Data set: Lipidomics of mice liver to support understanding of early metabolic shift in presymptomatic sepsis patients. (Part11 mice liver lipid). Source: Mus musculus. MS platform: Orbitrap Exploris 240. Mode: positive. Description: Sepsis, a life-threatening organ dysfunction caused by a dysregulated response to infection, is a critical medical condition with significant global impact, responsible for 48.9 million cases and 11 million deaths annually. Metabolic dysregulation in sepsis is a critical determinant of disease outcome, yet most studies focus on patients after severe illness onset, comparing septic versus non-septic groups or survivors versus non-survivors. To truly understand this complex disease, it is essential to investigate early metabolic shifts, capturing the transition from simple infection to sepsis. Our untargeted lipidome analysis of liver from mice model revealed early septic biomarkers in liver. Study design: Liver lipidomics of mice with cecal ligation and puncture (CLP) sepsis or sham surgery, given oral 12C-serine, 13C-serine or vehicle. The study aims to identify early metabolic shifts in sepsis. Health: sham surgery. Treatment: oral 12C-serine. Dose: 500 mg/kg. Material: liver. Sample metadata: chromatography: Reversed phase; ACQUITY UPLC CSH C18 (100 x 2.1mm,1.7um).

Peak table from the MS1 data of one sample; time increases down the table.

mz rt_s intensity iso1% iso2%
222.113 362 2.2e5 - -
962.530 363 5.0e5 - -
804.045 363 3.8e5 - -
800.536 363 3.8e5 - -
201.645 363 3.2e5 - -
832.485 363 2.1e5 - -
702.213 364 1.3e6 - -
818.511 364 1.0e6 - -
958.509 364 5.0e5 - -
864.509 364 4.8e5 - -
703.214 364 9.8e5 56 -
685.187 364 7.0e5 - -
829.052 364 4.3e5 - -
686.186 365 6.3e5 - -
825.542 365 4.3e5 - -
760.490 366 8.2e5 - -
963.538 366 3.1e5 - -
597.134 366 2.5e5 - -
815.214 366 1.4e6 - -
895.301 367 1.4e6 - -
816.214 368 1.6e6 73 48
851.145 368 1.1e6 - -
910.312 368 1.0e6 - -
865.267 368 7.1e5 - -
761.493 368 5.3e5 - -
227.449 368 3.7e5 - -
212.816 368 2.9e5 - -
851.359 368 1.3e6 - -
355.070 368 8.5e5 - -
878.573 368 7.6e5 50 -
299.062 368 6.7e5 - -
359.029 368 5.8e5 - -
857.201 368 4.1e5 62 -
227.452 368 3.7e5 - -
856.205 368 3.6e5 - -
274.274 368 3.6e5 - -
728.522 368 2.8e5 - -
851.166 369 8.0e5 - -
851.337 369 7.9e5 - -
896.296 369 7.1e5 - -
